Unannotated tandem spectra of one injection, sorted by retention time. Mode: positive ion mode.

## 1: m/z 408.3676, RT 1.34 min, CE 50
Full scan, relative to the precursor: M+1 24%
strong (>30%): 56.189 58.285 59.465 61.595 66.106 75.938 104.290 226.024

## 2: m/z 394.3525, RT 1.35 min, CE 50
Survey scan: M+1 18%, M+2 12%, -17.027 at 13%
strong (>30%): 52.718 56.234 63.173 84.713 112.214 133.979 142.364 245.189

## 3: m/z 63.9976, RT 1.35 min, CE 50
strong (>30%): 52.716

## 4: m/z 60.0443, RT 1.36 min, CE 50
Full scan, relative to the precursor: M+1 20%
strong (>30%): 43.018 60.044
weak (<5%): 42.034

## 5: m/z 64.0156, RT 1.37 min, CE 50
strong (>30%): 40.439 42.071 43.169 44.017 46.863 56.254

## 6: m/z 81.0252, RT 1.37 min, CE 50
strong (>30%): 63.006 65.993
medium (5-30%): 42.034 64.014
weak (<5%): 43.946 48.990 58.002

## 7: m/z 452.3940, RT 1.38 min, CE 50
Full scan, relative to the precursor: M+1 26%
strong (>30%): 61.094 74.026 89.060 127.015 158.074 175.907

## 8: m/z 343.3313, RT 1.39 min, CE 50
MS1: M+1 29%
strong (>30%): 50.900 56.677 61.117 65.471 77.295 77.347 199.349 215.342

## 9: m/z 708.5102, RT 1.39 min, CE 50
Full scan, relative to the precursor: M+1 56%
strong (>30%): 327.078 383.140 439.204 495.266 551.328 607.392
medium (5-30%): 168.137 251.047 370.282 372.298 415.411 663.453
weak (<5%): 96.083 329.350

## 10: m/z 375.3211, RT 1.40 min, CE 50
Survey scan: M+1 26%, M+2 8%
strong (>30%): 50.431 59.668 64.732 129.755 222.387 235.028

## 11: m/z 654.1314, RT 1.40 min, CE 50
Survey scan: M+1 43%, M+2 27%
strong (>30%): 501.136 560.149 619.159 654.131
medium (5-30%): 485.107 500.129 559.143
weak (<5%): 304.927

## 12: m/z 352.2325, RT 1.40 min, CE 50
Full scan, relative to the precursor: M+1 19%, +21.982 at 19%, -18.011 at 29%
strong (>30%): 71.926 119.365 185.668 194.981 317.835

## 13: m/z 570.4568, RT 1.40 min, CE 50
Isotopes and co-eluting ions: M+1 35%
strong (>30%): 89.060 281.880 286.032 333.895

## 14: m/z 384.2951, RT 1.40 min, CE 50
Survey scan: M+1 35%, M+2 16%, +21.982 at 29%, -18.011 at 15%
strong (>30%): 69.057 164.115 214.943 291.308

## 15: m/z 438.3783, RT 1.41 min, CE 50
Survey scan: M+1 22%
strong (>30%): 53.505 65.253 67.405 69.359 85.994 86.153 89.060 267.600 268.664

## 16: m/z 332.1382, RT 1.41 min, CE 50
strong (>30%): 58.065 91.054
medium (5-30%): 240.269

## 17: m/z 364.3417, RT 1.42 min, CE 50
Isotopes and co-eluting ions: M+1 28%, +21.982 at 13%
strong (>30%): 85.771 114.860

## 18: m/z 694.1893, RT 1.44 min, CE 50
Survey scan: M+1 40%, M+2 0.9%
strong (>30%): 497.142 498.150 557.163 616.176
medium (5-30%): 482.120 483.126

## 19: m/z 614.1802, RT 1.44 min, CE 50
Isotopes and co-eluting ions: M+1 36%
strong (>30%): 495.146 496.154 555.167 614.180
medium (5-30%): 466.109 480.124 481.129
weak (<5%): 479.114 494.139

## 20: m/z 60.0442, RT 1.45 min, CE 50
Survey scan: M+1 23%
strong (>30%): 43.018 60.044

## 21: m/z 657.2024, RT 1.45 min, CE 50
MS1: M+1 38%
strong (>30%): 228.421 421.272 616.173

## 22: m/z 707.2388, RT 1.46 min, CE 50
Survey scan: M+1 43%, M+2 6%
strong (>30%): 470.431 557.163 558.170 616.182

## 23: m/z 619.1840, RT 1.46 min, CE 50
strong (>30%): 501.144 560.166 619.176
medium (5-30%): 485.121 486.131 498.143 499.152 500.150 558.165 559.170
weak (<5%): 484.122

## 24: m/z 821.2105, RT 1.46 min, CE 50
strong (>30%): 90.213 263.259 420.365

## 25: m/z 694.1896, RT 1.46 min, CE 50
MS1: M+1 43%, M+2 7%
strong (>30%): 498.148 499.150 500.156 557.164 559.168 616.175 618.180
medium (5-30%): 483.126 484.133 485.131 497.143 511.770 558.167 617.188
weak (<5%): 468.106 469.106 676.382

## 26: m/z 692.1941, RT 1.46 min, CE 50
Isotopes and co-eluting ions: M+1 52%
strong (>30%): 495.146 496.154 555.168 614.180
medium (5-30%): 481.136

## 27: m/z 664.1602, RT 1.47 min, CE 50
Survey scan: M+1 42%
strong (>30%): 496.271 501.138 547.145 619.164
medium (5-30%): 102.031 281.118 327.078 365.981 439.202 487.125 495.264 500.135 560.155 605.151 618.161

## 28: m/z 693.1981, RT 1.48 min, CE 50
strong (>30%): 496.151 497.150 556.172 615.185 616.175
medium (5-30%): 136.993 173.857 210.897

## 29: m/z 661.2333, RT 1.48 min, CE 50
strong (>30%): 483.129 484.135 485.144 497.140 498.149 544.155 557.163 616.173 617.184
medium (5-30%): 233.225 285.981 468.105 469.108 470.118 472.130 482.121 499.154 543.148 555.144 558.166 571.175 615.166

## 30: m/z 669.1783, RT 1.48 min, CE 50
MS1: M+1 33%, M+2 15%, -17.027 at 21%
strong (>30%): 498.153 557.164 616.177
medium (5-30%): 224.784 497.143

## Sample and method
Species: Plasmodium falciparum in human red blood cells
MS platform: Thermo Orbitrap Exploris 240
Material: red blood cells
Strain: PfD7-GFP
Treatment: vehicle (DMSO)
Time: 12 h
Health: infected
Sample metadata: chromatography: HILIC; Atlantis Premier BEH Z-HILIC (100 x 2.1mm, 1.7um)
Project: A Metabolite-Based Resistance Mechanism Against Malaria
